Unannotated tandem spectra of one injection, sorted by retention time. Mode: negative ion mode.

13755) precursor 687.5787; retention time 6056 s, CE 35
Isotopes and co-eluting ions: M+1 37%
strong (>30%): 642.5641
medium (5-30%): 536.8593 580.9772 628.4407 643.7773 644.7294 669.8145 670.6197 671.5925 672.4139

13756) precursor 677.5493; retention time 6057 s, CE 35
strong (>30%): 613.1247 615.8404 631.2981 633.7647 659.7083
medium (5-30%): 555.3118 615.1678 617.2162 632.7636 658.8769

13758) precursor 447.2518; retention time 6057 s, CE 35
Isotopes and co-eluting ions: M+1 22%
strong (>30%): 280.2820
weak (<5%): 185.0636 403.4223 412.3485 429.3078 430.2822 431.3687

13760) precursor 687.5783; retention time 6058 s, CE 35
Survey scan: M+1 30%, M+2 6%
strong (>30%): 642.7237
medium (5-30%): 642.0377 644.6151 671.6257 672.7548
weak (<5%): 584.2999 613.4732 645.3334 668.1648 670.3386

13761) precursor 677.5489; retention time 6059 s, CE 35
strong (>30%): 613.3077 615.6595 631.3307 633.6436 659.5992
medium (5-30%): 555.4281 573.3917 617.6135 619.7516 641.3477

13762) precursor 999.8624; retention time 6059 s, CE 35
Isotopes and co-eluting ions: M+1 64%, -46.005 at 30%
strong (>30%): 982.7839
medium (5-30%): 660.9030 775.6588 914.5764 938.6844 956.6897 964.3054 971.0334 983.6798 996.4537

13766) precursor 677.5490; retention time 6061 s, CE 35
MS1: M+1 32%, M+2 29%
strong (>30%): 613.1437 615.5727 631.6313 633.6198 659.5613
medium (5-30%): 589.4901 619.5508 630.9761 632.7567 641.3209

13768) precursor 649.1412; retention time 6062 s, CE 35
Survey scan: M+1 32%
strong (>30%): 587.5742 605.2615 630.5365 631.5931
medium (5-30%): 588.9615 589.8591 591.3724 594.5262 603.5367 613.6606

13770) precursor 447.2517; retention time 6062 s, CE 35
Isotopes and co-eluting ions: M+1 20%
strong (>30%): 279.2491 280.2779
weak (<5%): 184.9238 412.4067 429.3694 431.3603

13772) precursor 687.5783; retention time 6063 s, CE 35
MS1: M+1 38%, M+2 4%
strong (>30%): 641.6275
medium (5-30%): 669.5551
weak (<5%): 521.6337 627.5783 642.4815 643.4026 667.0793 668.8248 670.2935 671.6436

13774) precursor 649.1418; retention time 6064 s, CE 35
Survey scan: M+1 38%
strong (>30%): 587.6382 603.5573 605.4331 630.6107 631.5507
medium (5-30%): 589.2704 593.5241 594.4692 604.5894 613.7336

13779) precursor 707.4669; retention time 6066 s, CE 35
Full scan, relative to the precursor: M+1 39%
strong (>30%): 277.2855 279.2184 688.7009 689.7579
medium (5-30%): 211.2115 447.3444 644.8798 645.7004 662.9047 663.7228

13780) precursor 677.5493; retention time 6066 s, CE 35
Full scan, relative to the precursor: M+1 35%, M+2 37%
strong (>30%): 635.3301 660.6970 661.5461
medium (5-30%): 605.6148 617.6838 619.7350 621.5494 633.4033 634.7211 643.6359

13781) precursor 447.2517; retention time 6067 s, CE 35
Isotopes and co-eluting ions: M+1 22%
strong (>30%): 279.2531 280.3398
weak (<5%): 185.0854 412.3527 430.3675 431.3912

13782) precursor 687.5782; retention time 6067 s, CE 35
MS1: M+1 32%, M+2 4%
strong (>30%): 643.6800 645.5823 671.5645
medium (5-30%): 603.4990 605.1128 617.6995 629.3615 641.6209 642.6075 672.4916

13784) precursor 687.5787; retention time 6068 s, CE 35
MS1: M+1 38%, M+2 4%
strong (>30%): 641.6421
weak (<5%): 642.9445 643.7730 651.3258 667.1036 668.2599 669.2851 670.3727 671.7464

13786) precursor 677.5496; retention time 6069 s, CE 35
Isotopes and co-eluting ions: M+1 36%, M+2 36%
strong (>30%): 635.1419 660.8931 661.6910
medium (5-30%): 605.4217 616.8112 617.7077 619.6641 632.9776 633.6299 643.1383

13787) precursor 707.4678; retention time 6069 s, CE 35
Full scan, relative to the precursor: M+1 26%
strong (>30%): 277.3142 279.1939 689.6598
medium (5-30%): 445.3053 447.3494 644.7900 645.7651 648.9758 662.9622 688.5806

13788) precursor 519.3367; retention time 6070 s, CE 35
strong (>30%): 475.3806 501.3842 502.4203 503.3708
medium (5-30%): 265.0678 476.4423 504.4161
weak (<5%): 463.4049 465.3729 477.5488

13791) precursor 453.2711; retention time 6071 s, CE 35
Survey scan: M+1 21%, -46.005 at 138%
strong (>30%): 407.3180
medium (5-30%): 391.4839 395.3652 409.4453 434.8140 435.4414
weak (<5%): 389.4421 393.3541 408.3880 417.4406

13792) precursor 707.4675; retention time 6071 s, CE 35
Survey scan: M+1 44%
strong (>30%): 277.2549 279.3243 688.6446 689.6883
medium (5-30%): 447.2901 645.5147 647.4066 649.7510 662.8702 663.6671

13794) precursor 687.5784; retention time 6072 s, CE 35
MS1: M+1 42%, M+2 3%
strong (>30%): 643.6472 645.6524 671.4874
medium (5-30%): 520.3738 605.1261 627.5259 629.4623 642.5893 645.0136 672.6427

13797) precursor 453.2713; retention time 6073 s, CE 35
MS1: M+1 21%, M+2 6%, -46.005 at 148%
strong (>30%): 407.2760
medium (5-30%): 409.4113 434.7607 435.4167
weak (<5%): 351.4035 381.4042 389.4120 393.4402 395.3844 417.3365

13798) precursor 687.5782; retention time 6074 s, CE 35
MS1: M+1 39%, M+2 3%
strong (>30%): 643.5784 645.5822 671.6801
medium (5-30%): 537.0143 605.0908 617.4793 625.2034 627.7772 629.5107 642.6197

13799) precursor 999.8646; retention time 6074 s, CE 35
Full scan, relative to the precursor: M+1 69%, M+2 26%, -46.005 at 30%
strong (>30%): 381.4637 913.4166 932.9922 957.2441 983.5562
medium (5-30%): 533.4662 829.8031 923.6465 927.8008 958.0916

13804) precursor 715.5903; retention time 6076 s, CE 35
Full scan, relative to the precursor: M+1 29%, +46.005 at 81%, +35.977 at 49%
strong (>30%): 461.3265 699.6457
weak (<5%): 669.5497 671.1311 683.5792 697.5540

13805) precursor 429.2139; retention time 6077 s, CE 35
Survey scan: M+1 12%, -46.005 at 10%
strong (>30%): 411.3475
medium (5-30%): 143.8137 158.8958 160.9803 161.9906 175.7985 393.1442 396.2849 399.2395 414.2729

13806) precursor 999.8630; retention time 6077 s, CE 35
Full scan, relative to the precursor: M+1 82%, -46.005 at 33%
strong (>30%): 939.5630 983.6572 995.8579
medium (5-30%): 672.3075 747.9436 809.8038 811.3149 909.8524 927.5109 984.4854

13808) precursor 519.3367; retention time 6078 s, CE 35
strong (>30%): 475.3239 501.3384 502.3860 503.4051
medium (5-30%): 264.9805 476.3139 504.3849
weak (<5%): 266.0355 463.5251 465.3323

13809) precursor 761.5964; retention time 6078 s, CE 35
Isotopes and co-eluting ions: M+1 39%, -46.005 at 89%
strong (>30%): 507.2597 717.7650 743.6177 746.5319
medium (5-30%): 699.6857 703.8127 715.5165 716.8328 741.2275 745.6351

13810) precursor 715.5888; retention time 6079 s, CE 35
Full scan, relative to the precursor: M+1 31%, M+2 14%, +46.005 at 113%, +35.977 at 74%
strong (>30%): 461.3439 699.6134
weak (<5%): 655.3882 669.4990 679.4861 697.4416

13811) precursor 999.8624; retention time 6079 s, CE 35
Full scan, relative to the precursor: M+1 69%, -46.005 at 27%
strong (>30%): 409.4411 431.7547 753.2148 820.9738 837.7156 885.7467 939.7603 957.4620 983.9374 984.7384

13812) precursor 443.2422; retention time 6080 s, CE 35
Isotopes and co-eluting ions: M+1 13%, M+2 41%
strong (>30%): 293.0392 387.3545 399.2061 425.3127
medium (5-30%): 369.3606 383.4165 385.2816 389.3328 407.0469 424.2886

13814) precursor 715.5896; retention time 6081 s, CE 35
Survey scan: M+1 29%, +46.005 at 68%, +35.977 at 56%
strong (>30%): 461.3654 699.5750
weak (<5%): 655.3787 669.6322 671.2316 697.7267

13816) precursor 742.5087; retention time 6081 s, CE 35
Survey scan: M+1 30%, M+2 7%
strong (>30%): 412.2421
medium (5-30%): 724.5041
weak (<5%): 410.3531 506.3062 698.7505 723.3575

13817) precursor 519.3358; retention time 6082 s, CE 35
strong (>30%): 475.3705 501.3571 502.4343 503.4345
medium (5-30%): 265.1207 476.3440 504.4622
weak (<5%): 266.0653 465.3159 477.5247

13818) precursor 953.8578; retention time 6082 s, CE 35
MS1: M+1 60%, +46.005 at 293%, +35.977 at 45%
strong (>30%): 699.6129 937.7584
weak (<5%): 559.8690 935.6485 938.5484

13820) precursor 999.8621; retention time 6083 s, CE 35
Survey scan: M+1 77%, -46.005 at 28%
strong (>30%): 981.4658 982.5496
medium (5-30%): 443.0718 608.9214 669.4391 728.9900 815.3569 942.0732 953.8347 983.7831

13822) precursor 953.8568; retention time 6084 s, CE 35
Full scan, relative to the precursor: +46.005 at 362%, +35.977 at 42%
strong (>30%): 700.5781 938.8027
medium (5-30%): 699.5971
weak (<5%): 603.4166 734.4108 751.1716 939.4444

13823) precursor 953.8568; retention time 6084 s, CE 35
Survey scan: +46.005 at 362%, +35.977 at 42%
strong (>30%): 699.7200 937.8113
weak (<5%): 768.8339 935.7120

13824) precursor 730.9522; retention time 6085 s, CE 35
strong (>30%): 331.1940 415.3860 531.2084 684.4946 686.5058 687.8205 712.3332 713.2063 713.8898 715.6404

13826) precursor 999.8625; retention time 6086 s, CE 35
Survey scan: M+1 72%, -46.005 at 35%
strong (>30%): 981.5380 982.4939
medium (5-30%): 528.3436 561.6736 767.9904 870.9550 955.8959 971.7438 983.8645 994.5320

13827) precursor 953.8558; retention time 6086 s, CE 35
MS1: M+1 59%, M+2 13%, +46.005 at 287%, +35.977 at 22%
strong (>30%): 699.6235 937.7509
weak (<5%): 573.1304 598.8956 670.2722 700.4603 907.9452 935.5708 936.4346 938.4470

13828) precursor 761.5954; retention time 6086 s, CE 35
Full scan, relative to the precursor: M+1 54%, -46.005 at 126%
strong (>30%): 715.6159 743.6085
medium (5-30%): 507.2952 508.3745 699.6655 716.9771 717.7811 744.4169 745.5087 746.5981

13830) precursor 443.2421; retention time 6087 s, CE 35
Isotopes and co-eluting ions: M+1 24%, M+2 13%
strong (>30%): 383.3574 387.3107 399.2728 424.4184 425.4209
medium (5-30%): 293.0127 381.0924 382.3993 389.3047 407.4054

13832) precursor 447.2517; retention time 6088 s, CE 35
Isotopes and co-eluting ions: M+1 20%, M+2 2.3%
strong (>30%): 279.2306

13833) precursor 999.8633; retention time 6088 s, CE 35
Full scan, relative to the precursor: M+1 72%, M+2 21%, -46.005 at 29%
strong (>30%): 981.6541 982.5571
medium (5-30%): 300.1693 742.8107 805.6118 816.4174 857.0609 938.1046
weak (<5%): 547.4272 837.7778

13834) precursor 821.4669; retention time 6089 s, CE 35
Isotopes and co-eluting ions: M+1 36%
strong (>30%): 775.2576 803.7520
medium (5-30%): 445.2440 718.8475 759.7951 760.6620 761.6188 774.6057 777.4332 802.8220

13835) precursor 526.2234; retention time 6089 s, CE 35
strong (>30%): 463.4342 507.4332 508.4097 509.2216
medium (5-30%): 381.3331 464.4983 466.3633 479.4413 481.4481 495.3629

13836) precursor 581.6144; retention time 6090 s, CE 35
strong (>30%): 563.5446
medium (5-30%): 518.9626 519.5723 521.5464 535.4410 537.4418 545.3617 547.5238 562.9111 564.5316

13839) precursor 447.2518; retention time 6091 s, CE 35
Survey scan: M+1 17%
strong (>30%): 279.2773
weak (<5%): 185.0694 429.3899

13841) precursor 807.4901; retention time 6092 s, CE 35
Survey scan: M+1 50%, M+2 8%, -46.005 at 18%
strong (>30%): 747.8207 761.4601 788.5466 789.6345
medium (5-30%): 635.4438 745.6001 746.9210 749.7056 760.6429 787.1419

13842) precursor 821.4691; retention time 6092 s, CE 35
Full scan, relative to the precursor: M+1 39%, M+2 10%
strong (>30%): 775.1959
medium (5-30%): 445.2289 677.3505 758.7426 802.8555 803.7578
weak (<5%): 649.5934 761.0014 761.9119 776.6606

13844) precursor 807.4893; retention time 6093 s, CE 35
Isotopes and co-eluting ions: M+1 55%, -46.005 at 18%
strong (>30%): 745.7806 747.7309 761.1784 762.7374 788.5917 789.6185
medium (5-30%): 746.6623 760.2518 762.0198 787.0528

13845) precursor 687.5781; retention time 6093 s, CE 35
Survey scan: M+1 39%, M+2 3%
strong (>30%): 642.7147
medium (5-30%): 412.9272 593.7747 608.9308 627.7206 641.6499 643.5685 644.6559 670.7481 671.6440

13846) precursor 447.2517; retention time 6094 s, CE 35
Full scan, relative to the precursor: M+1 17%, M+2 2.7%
strong (>30%): 279.2354
weak (<5%): 429.2934

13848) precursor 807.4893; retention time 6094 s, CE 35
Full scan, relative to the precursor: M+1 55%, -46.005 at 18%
strong (>30%): 747.8344 762.2792 789.6350 790.6060
medium (5-30%): 703.7255 731.8193 748.8204 761.3346 764.8286 771.7787

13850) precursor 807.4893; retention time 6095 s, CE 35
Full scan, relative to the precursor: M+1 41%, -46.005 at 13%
strong (>30%): 760.2508 761.3023 788.6907 789.7637
medium (5-30%): 744.9001 746.0735 746.8864 747.5919 749.6951 762.5023

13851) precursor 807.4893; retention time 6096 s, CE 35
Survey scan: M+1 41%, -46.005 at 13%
strong (>30%): 747.6970 762.1364 789.8375 790.7367
medium (5-30%): 745.7113 748.9362 750.2401 763.4897 773.7895 789.1495

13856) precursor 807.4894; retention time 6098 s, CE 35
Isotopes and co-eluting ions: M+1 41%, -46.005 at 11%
strong (>30%): 789.5886 790.7728
medium (5-30%): 719.1251 745.5754 747.7653 749.6032 761.5931 762.5095 763.7983 773.6351

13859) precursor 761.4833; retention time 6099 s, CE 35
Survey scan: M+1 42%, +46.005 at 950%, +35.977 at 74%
strong (>30%): 507.2762 715.6624 717.0106 717.8616 743.6722 745.5620
medium (5-30%): 701.6702 740.8492 743.0166 744.7207

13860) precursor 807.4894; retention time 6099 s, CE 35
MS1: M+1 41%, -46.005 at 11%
strong (>30%): 724.9811 751.7885 763.2645 790.7714 791.7022
medium (5-30%): 744.9949 748.7715 749.6441 765.3013 777.3890

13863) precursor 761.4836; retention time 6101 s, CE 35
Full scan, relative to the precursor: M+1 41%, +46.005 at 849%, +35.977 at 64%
strong (>30%): 507.3010 699.6933 717.5548 743.6695
medium (5-30%): 508.3115 715.4125 740.9681 744.4999 745.6613 746.6407

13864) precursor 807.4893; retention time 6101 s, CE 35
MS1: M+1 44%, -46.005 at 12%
strong (>30%): 725.0458 745.0165 790.5735 791.5593
medium (5-30%): 606.9979 608.2860 749.7675 750.8544 764.8856 773.4167

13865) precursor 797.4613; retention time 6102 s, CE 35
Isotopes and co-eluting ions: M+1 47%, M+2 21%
strong (>30%): 293.3120 693.0617 730.8190 733.0760 751.4787 778.5638 779.7696
medium (5-30%): 465.3547 717.5119 779.1689

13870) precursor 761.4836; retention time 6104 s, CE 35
strong (>30%): 507.2396 717.6747 725.5980 743.6801
medium (5-30%): 699.7600 715.5192 741.0457 742.6493 745.5211 746.4737

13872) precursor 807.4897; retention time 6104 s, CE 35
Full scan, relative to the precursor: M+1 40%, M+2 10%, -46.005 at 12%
strong (>30%): 744.8658 748.6198 765.2646 790.8574 791.5778
medium (5-30%): 720.6791 747.7403 772.9144 773.7018 789.0838

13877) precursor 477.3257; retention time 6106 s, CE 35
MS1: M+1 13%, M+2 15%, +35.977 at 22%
strong (>30%): 461.4486
medium (5-30%): 223.0636 459.3904
weak (<5%): 415.4776 417.3989 433.4262

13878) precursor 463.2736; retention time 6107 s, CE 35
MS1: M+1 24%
strong (>30%): 445.3176 447.3297 448.2957
medium (5-30%): 208.9504 419.3512 446.3247
weak (<5%): 210.0532 403.4534

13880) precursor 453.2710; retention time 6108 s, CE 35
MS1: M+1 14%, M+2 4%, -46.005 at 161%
strong (>30%): 407.2926
medium (5-30%): 395.4646 409.4907 434.8011 435.4121
weak (<5%): 365.3109 389.4285 393.4680 408.4598 417.4186

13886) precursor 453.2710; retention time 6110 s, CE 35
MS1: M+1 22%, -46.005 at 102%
strong (>30%): 407.3437
medium (5-30%): 391.4709 395.4706 434.8417
weak (<5%): 389.3854 390.7785 393.4760 408.6897 409.4772 417.3487

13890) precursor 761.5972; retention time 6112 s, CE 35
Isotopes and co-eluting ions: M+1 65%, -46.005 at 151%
strong (>30%): 700.5738 743.7988 744.6656 745.6799 746.5637
medium (5-30%): 716.6946 717.9783 718.7408 743.0428 747.4942

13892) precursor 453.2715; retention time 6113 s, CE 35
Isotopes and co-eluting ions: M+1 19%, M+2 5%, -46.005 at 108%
strong (>30%): 407.3006
medium (5-30%): 391.4037 409.4184 434.8849 435.4910
weak (<5%): 393.4432 408.4054 417.4845

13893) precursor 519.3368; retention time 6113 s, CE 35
strong (>30%): 475.3016 501.3614 502.3682 503.3831
medium (5-30%): 265.0455 476.3591 504.4502
weak (<5%): 266.1578 463.4642 465.4305

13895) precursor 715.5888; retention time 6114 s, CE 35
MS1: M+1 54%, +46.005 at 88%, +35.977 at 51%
strong (>30%): 461.3636 699.6296
weak (<5%): 669.7853 671.4390 697.5439

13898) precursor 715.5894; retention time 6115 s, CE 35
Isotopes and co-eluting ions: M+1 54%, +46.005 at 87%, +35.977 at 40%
strong (>30%): 461.3575 699.6132
weak (<5%): 669.4449 671.6631 697.5024

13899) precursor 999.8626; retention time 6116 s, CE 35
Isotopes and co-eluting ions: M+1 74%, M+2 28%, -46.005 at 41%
strong (>30%): 704.2893 821.6237 983.5408 984.5061
medium (5-30%): 656.0643 802.8539 815.8962 927.9626 943.7312 957.5012

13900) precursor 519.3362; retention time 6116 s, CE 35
strong (>30%): 475.3126 501.4001 502.3980 503.3188
medium (5-30%): 265.0787 476.3904 504.3752
weak (<5%): 463.4085 465.3895 477.3371

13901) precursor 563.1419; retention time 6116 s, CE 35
strong (>30%): 269.1365
medium (5-30%): 431.2117 519.5485 545.5334
weak (<5%): 311.0684 356.2578 372.3373 443.0311 518.9142 544.3391

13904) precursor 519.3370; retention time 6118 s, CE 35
strong (>30%): 475.3995 501.3704 502.3817 503.3928
medium (5-30%): 265.0676 476.3484 504.3787
weak (<5%): 266.1640 463.3337 477.4250

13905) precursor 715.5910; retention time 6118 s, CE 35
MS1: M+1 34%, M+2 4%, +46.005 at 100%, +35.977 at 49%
strong (>30%): 461.3243 699.6282
weak (<5%): 669.6763 697.5475

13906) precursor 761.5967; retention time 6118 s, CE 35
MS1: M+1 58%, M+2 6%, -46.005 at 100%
strong (>30%): 717.5987 743.6937 746.5405
medium (5-30%): 507.4465 699.0878 699.9059 701.7398 703.6796 715.0359 745.4905

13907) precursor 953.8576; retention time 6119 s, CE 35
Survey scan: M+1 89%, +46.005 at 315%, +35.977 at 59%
strong (>30%): 699.6979 937.8265
weak (<5%): 910.3558 936.1046

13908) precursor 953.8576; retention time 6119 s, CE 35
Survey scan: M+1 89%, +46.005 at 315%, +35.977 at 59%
strong (>30%): 700.6339 938.8360
medium (5-30%): 699.5395
weak (<5%): 469.3231 938.0657

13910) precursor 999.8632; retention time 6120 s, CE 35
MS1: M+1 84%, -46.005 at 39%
strong (>30%): 981.4229 982.5649
medium (5-30%): 371.0945 479.3781 669.3676 712.6278 717.4421 831.9716 859.7001 929.0833

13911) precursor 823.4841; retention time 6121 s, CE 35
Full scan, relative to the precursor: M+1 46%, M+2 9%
strong (>30%): 289.2128 759.2758 776.7350 777.3452 778.7831 786.4526 787.5396 804.7410 805.6318 823.4830

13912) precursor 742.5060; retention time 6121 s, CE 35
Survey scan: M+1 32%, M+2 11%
strong (>30%): 412.2225
medium (5-30%): 724.5894
weak (<5%): 410.4015 697.3593 723.3771

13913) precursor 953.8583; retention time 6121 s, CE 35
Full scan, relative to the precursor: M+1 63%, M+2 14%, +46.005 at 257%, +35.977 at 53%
strong (>30%): 699.6407 937.7944
weak (<5%): 587.1154 659.6442 701.6343 715.1545 882.1179 909.7564 938.5213

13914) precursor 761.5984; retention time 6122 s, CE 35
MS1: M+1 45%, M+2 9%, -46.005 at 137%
strong (>30%): 699.8321 715.6447 717.6302 743.7599 746.5534
medium (5-30%): 507.4067 508.3383 725.5479 743.0955 745.3656

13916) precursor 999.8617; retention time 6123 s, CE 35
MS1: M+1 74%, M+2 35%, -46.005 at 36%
strong (>30%): 981.4446 982.5933
medium (5-30%): 424.6609 626.9738 730.5378 776.8801 895.8860 951.4729 954.2676 958.6274

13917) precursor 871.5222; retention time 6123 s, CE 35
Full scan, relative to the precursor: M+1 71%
strong (>30%): 707.5278 725.4323 827.5330
medium (5-30%): 483.5814 533.5372 758.4674 785.5952 793.4728 813.3416 853.4176

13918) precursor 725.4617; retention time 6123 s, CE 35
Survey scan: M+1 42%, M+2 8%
strong (>30%): 579.4788 706.4952 707.4074
medium (5-30%): 413.3943 431.3647 592.9300 641.0707 664.7628 678.9755 681.6159

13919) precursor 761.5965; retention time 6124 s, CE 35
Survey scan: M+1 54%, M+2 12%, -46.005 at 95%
strong (>30%): 507.3633 715.5981 717.6942 743.4411
medium (5-30%): 699.6835 716.8555 740.9842 744.4946 745.5386 746.5626

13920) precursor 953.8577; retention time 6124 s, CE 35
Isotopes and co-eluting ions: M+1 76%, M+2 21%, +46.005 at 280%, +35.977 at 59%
strong (>30%): 699.6382 937.8090

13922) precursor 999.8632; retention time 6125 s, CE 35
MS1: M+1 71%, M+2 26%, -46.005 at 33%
strong (>30%): 981.8040 982.5903
medium (5-30%): 483.5821 547.2809 657.7803 747.5974 760.0624 847.9561 911.6215 939.7159

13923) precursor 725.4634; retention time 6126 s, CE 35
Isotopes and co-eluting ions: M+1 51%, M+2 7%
strong (>30%): 579.5019
medium (5-30%): 285.2742 413.4541 431.2816 593.0858 640.9745 665.5887 680.7388 706.7514 707.5978

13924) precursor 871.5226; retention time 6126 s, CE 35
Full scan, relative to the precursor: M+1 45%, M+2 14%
strong (>30%): 707.6102 725.5696 827.4196
medium (5-30%): 523.0805 706.9709 766.7711 806.7756 811.0272 811.6376 853.7537

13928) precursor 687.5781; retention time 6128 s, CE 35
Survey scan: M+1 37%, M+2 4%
strong (>30%): 642.6281
medium (5-30%): 625.5430 641.8445 644.6198 670.5200 671.6309
weak (<5%): 455.0378 627.8546 643.4358 672.6804

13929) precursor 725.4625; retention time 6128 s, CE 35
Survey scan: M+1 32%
strong (>30%): 579.4548 707.5110
medium (5-30%): 285.2131 311.1803 413.4377 431.4183 593.0529 641.0198 665.4804 706.6046

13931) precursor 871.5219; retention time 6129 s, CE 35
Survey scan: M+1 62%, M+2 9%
strong (>30%): 707.4315 725.4015
medium (5-30%): 810.9083 827.7137 835.2963 851.4539 852.9704 853.6155
weak (<5%): 431.0157 741.7315

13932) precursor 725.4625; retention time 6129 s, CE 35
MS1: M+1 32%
strong (>30%): 579.4013 580.5152
medium (5-30%): 285.2552 413.2219 431.1707 561.3958 637.6246 681.4402 707.5093 708.5823

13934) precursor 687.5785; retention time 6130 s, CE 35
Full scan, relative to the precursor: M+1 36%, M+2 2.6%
strong (>30%): 642.7131
medium (5-30%): 434.2105 629.9190 641.8802 643.6137 645.4985 669.3199 670.5296 671.5672 672.7127

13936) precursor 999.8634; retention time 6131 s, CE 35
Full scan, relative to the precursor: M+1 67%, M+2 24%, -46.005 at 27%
strong (>30%): 902.5350 982.6199
medium (5-30%): 796.4027 855.0107 862.4845 929.0381 938.7332 957.1002 983.4502 985.5833

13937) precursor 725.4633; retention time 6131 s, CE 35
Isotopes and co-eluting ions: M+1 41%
strong (>30%): 579.4586 580.4743
medium (5-30%): 285.2648 413.2416 431.3690 681.5664 691.6600 707.4742 708.3437
weak (<5%): 432.3224

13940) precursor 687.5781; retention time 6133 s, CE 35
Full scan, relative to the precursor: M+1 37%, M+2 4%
strong (>30%): 642.6906
medium (5-30%): 627.4109 628.6750 642.0106 643.9737 670.3483 671.6041 672.6706
weak (<5%): 413.3868 507.8926

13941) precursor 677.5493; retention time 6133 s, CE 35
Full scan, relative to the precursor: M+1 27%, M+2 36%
strong (>30%): 615.5717 633.3863 658.9247 659.7689
medium (5-30%): 593.0719 605.5319 613.0333 631.5919 641.4825 649.3118

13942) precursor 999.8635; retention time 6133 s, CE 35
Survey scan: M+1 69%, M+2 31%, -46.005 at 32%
strong (>30%): 982.5168
medium (5-30%): 689.4432 746.7858 766.0920 772.0709 925.4534 943.2701 956.8409 964.7332 983.4517

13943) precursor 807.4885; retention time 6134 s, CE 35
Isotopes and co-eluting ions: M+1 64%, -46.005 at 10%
strong (>30%): 747.7358 761.3739 788.6745 789.6589
medium (5-30%): 277.2842 719.8206 731.9247 746.7554 762.4243 786.9203

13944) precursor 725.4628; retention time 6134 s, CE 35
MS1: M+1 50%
strong (>30%): 579.3957 580.4863 707.5276 708.5134
medium (5-30%): 285.2761 413.1992 431.4164 432.4496 681.7291 711.7601

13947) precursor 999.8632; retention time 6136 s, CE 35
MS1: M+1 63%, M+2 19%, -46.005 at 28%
strong (>30%): 980.7350 982.6539 983.6467
medium (5-30%): 750.1221 764.6379 834.5216 896.5364 935.7776 956.8806 961.0791

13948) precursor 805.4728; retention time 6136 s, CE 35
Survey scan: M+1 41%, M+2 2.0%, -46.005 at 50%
strong (>30%): 759.2943 787.6106
medium (5-30%): 703.6677 743.0937 743.8764 745.9630 747.7749 760.7752 761.7764 786.6667

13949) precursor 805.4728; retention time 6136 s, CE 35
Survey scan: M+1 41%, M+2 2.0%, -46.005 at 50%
strong (>30%): 745.8040 747.6994 761.5016 762.7487 788.6359 789.6735
medium (5-30%): 745.0361 746.8348 748.7582 763.6718

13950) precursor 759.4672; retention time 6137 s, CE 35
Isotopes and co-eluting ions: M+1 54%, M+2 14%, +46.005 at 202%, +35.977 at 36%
strong (>30%): 291.2588
medium (5-30%): 413.3067 509.2477 527.3030 712.5101 713.5713 715.7333
weak (<5%): 655.0689 741.6296 759.4745

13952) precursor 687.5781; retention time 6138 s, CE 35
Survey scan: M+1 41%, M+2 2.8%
strong (>30%): 641.5869
medium (5-30%): 669.4827
weak (<5%): 461.4105 587.5609 603.6575 643.5078 651.2227 659.8871 667.0035 671.6161

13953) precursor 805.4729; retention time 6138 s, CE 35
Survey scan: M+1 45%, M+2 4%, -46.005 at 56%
strong (>30%): 759.4071 787.7394
medium (5-30%): 731.6970 743.7526 745.2789 747.4376 758.7205 760.7489 761.7402 786.6445

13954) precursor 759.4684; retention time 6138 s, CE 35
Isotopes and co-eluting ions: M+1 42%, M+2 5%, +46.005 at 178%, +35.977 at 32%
strong (>30%): 291.3250
medium (5-30%): 249.2579 413.3635 509.2756 527.2363 702.7347 712.5152 713.5263 715.7941
weak (<5%): 741.6361

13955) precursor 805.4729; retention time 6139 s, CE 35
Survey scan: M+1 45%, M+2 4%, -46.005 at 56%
strong (>30%): 745.8793 760.4340 787.7205 788.5867
medium (5-30%): 731.6352 743.9801 746.8373 759.6658 761.8088 762.6913

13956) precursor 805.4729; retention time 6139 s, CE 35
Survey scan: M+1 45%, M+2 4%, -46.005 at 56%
strong (>30%): 747.8324 761.5057 788.6212 789.6573
medium (5-30%): 745.7090 749.7068 760.7051 762.9334 763.6307 771.2675

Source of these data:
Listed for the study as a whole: Petroselinum crispum, blank sample
Mass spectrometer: LTQ-FT (Thermo Fisher Scientific)
Sample: tissue: shoot; cultivar: Paramount; organism: Petroselinum crispum; treatment: greenhouse grown
Data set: LC-MS analysis of parsley
